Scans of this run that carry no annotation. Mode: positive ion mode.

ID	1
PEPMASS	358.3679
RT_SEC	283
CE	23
# MZ	RA %
358.3679	100
296.3318	1

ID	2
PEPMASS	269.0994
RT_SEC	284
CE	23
# MZ	RA %
269.0992	100

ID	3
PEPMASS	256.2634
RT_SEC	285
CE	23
# MZ	RA %
256.2631	100

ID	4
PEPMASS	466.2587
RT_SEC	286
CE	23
# MZ	RA %
375.9640	46
237.9645	43
228.9679	100
153.1943	40
88.9101	40
69.8880	40
55.0847	46

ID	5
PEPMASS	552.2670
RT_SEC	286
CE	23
# MZ	RA %
552.2649	100
509.2650	16
506.2596	8
484.2755	3
441.2390	7
411.2866	3
272.2454	3
235.9851	3
193.1497	3
185.0762	8
184.0736	21
164.0079	10
97.9144	3

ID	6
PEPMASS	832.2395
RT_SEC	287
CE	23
# MZ	RA %
616.6888	7
595.4871	7
429.0906	9
415.0385	14
381.1134	7
364.0908	7
359.0285	10
355.0699	100
329.9509	9
299.0619	18
281.0510	11
267.2803	7
239.0953	13
228.9639	7
221.0846	13
202.0890	12
149.0453	13

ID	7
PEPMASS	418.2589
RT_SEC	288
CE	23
# MZ	RA %
418.2576	72
228.9714	100
228.9597	80
205.1015	62
122.1455	61
63.0154	58
57.9398	82

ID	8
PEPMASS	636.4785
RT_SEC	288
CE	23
# MZ	RA %
202.0890	3
184.0732	100

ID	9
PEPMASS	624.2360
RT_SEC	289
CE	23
# MZ	RA %
463.5349	12
295.0494	11
228.9670	27
202.0889	15
193.7759	10
184.0731	100
121.1174	10

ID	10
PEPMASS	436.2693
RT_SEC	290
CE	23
# MZ	RA %
394.1037	59
317.2361	57
228.9655	97
202.9628	71
202.0891	100
173.8492	61
145.0513	60
124.9248	62
87.0441	56

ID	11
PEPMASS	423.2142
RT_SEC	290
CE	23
# MZ	RA %
423.2139	100
284.9902	2
215.9779	2
202.0891	4
138.0432	2
92.9769	3

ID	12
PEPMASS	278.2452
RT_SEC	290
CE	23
# MZ	RA %
278.2443	100
228.9654	15
80.9480	11
62.0017	9

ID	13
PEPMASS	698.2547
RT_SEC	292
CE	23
# MZ	RA %
664.4536	43
649.4299	8
561.6825	4
550.3498	6
537.3412	5
493.7911	4
295.1035	4
239.0937	6
228.9628	7
222.0878	4
184.0732	100
104.9695	4
88.9782	5

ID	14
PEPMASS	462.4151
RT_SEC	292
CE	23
# MZ	RA %
462.4164	100
342.7407	4
340.3278	5
329.2506	4
259.7845	4
247.0979	5
156.8027	4
146.9062	5
113.9162	5
99.0735	4

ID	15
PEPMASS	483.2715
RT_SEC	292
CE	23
# MZ	RA %
472.2322	53
358.6739	45
271.8359	51
228.9707	100
103.0769	43
70.9181	50

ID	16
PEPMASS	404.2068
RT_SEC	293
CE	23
# MZ	RA %
204.9798	52
202.0891	100
93.0164	61
77.9148	67
76.0980	57

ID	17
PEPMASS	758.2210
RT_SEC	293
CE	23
# MZ	RA %
758.2212	5
755.9702	4
674.3129	5
652.1040	4
520.0257	5
503.1059	46
429.0882	59
415.0364	36
359.0287	24
355.0691	34
341.0167	7
299.0612	100
295.1036	9
281.0508	32
239.0945	10
228.9647	7
225.0430	6
221.0850	13
202.0889	8
184.0732	5
167.0556	10
157.1866	5
152.1982	4
149.0448	10
111.0558	5
104.9562	5
100.8981	5
90.9689	4

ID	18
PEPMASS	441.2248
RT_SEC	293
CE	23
# MZ	RA %
441.2242	100
428.7369	2
241.0758	2
228.9698	2
92.0372	1
81.0373	2
70.9791	1

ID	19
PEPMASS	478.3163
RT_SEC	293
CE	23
# MZ	RA %
368.7714	42
366.1439	41
346.7849	33
303.6994	31
228.9687	100
213.0902	35
137.9112	35
85.9396	33
63.9359	36

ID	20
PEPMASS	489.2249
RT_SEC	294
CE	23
# MZ	RA %
489.2254	100
400.9854	3
377.1905	2
281.1503	2
202.0889	4
113.0490	2
102.0035	2
90.1216	2
55.0555	2

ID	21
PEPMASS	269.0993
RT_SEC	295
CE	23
# MZ	RA %
269.0994	100
180.9933	1
142.8239	1

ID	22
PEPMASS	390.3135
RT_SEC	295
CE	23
# MZ	RA %
289.7519	41
261.0861	50
228.9645	100
202.0658	66
129.9009	49
88.9781	42

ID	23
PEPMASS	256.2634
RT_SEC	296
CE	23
# MZ	RA %
256.2633	100

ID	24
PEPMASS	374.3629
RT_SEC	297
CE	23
# MZ	RA %
374.3627	100
326.3414	1
228.9719	1

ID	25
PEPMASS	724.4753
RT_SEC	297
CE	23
# MZ	RA %
690.4683	43
675.4422	7
647.4513	5
601.2621	4
563.3579	7
559.9296	4
272.8474	4
203.0802	5
202.0778	34
201.1747	4
184.0732	100
80.9475	6

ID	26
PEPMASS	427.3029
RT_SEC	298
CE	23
# MZ	RA %
427.3034	100
374.4012	1
340.9508	1
324.3251	4
228.9695	2
202.0774	10
108.9171	1

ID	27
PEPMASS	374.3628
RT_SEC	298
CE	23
# MZ	RA %
374.3640	28
309.2584	14
302.2090	16
263.8143	15
254.2839	16
203.7780	14
203.0820	21
202.0778	100
132.1561	14
88.9784	28
57.9292	13

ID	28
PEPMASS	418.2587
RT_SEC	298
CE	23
# MZ	RA %
362.8584	42
246.9383	45
228.9674	67
213.1463	45
202.0656	100
83.0326	48

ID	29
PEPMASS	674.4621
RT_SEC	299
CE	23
# MZ	RA %
615.3273	4
422.3582	4
270.0047	6
228.9658	7
184.0733	100
139.8746	4
133.0862	10
127.9245	4
75.0627	5

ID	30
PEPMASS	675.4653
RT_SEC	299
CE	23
# MZ	RA %
303.3776	3
271.3333	3
185.0773	5
184.0734	100
181.9972	3
135.1634	3
80.9479	3

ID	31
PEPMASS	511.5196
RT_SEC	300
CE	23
# MZ	RA %
239.0524	42
228.9630	54
202.0657	100
184.0741	51
174.1987	42
94.0669	42

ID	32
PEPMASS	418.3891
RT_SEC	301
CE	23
# MZ	RA %
418.3897	100
363.1718	6
228.9609	1
193.0368	1
126.9345	1
116.0971	1

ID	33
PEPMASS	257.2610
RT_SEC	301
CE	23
# MZ	RA %
257.2665	100
256.2632	1

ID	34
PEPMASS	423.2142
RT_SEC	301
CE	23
# MZ	RA %
423.2141	100
324.2401	2
299.8138	3
263.9248	3
199.2260	3
71.1020	3

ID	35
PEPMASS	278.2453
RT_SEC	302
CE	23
# MZ	RA %
278.2452	100
266.0772	1
228.9735	2
228.9610	2
220.2007	2
180.0453	1
153.8098	1
81.8728	1
71.9615	1

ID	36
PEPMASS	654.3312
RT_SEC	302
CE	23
# MZ	RA %
596.5956	36
279.8629	39
246.7629	37
228.9626	79
184.0732	100

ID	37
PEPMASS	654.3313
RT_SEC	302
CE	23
# MZ	RA %
582.2487	100
523.9539	78
506.7276	74
301.3744	75
228.9601	97
122.9280	73
116.9917	78
105.0828	72
88.9782	97

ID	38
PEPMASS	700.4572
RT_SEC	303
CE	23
# MZ	RA %
700.4534	18
641.3737	9
624.6406	6
563.2551	6
471.2740	7
459.1817	100
441.1712	16
370.1912	6
229.1774	7
202.0891	12
184.0733	54
125.9481	5

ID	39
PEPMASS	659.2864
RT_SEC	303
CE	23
# MZ	RA %
659.2859	100
443.3314	1
389.4619	1
351.3603	1
222.9149	1
221.8694	1
209.0272	1
184.0734	1
89.0595	2
84.9105	1

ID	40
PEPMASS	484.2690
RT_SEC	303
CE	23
# MZ	RA %
484.2761	100
364.3927	13
328.2984	12
307.0472	11
228.9708	26
228.9583	15
117.1376	10

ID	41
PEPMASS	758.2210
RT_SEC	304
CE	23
# MZ	RA %
758.2178	9
723.8685	6
503.1062	52
429.0887	55
415.0362	51
369.1202	9
359.0286	45
355.0695	55
341.0195	12
314.9499	5
299.0615	100
283.2637	7
281.0510	35
239.0951	15
228.9634	7
225.0429	9
221.0843	15
184.0737	14
167.0555	7
149.0452	11
102.1277	11
88.1063	5
81.1048	6

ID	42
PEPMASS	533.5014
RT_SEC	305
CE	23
# MZ	RA %
522.9969	41
465.0612	45
392.3242	100
351.0603	38
269.8833	39
268.0208	38
223.9087	38
186.9639	40
171.8563	36
150.1223	34
123.1011	35
112.1443	35

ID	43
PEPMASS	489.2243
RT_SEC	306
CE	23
# MZ	RA %
489.2245	100
433.2480	2
431.9026	2
400.9861	2
228.9609	3
221.9235	2
88.9782	5
75.0618	2
59.8981	2

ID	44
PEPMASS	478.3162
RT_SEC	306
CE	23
# MZ	RA %
339.2565	55
276.8733	65
241.9297	51
228.9655	100
115.9864	50

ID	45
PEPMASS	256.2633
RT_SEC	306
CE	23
# MZ	RA %
256.2631	100

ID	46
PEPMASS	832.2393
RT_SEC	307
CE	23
# MZ	RA %
431.0081	7
429.0885	11
415.0363	14
401.2423	8
359.0266	8
355.0696	100
299.0624	26
284.9319	7
281.0510	10
239.0950	10
221.0842	12
213.0581	6
202.0888	12
184.0734	13
163.0002	7
149.0446	7
95.0947	7
87.1013	7

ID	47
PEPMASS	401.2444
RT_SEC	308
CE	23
# MZ	RA %
401.2444	100
359.7690	1
228.9642	2
165.0193	1
145.0469	1
121.9371	1
102.1211	1
71.0854	1
57.0699	1
56.9211	1

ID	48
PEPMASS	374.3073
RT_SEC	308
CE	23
# MZ	RA %
326.3420	100

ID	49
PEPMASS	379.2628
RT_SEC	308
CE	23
# MZ	RA %
379.2620	100
228.9666	1

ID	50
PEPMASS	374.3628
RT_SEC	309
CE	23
# MZ	RA %
374.3625	100
326.3406	1

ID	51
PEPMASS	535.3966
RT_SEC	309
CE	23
# MZ	RA %
535.3962	100
369.2987	1

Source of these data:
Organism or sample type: Homo sapiens
Instrument: Thermo Orbitrap Exploris 240
Material: cultured fibroblast cells
Time: 24 hours post infection
Strain: HFF-hTERT fibroblasts
Treatment: HCMV infection (TB40/E-GFP)
Run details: sample source: Primary human fibroblast cells (HFF)
Study: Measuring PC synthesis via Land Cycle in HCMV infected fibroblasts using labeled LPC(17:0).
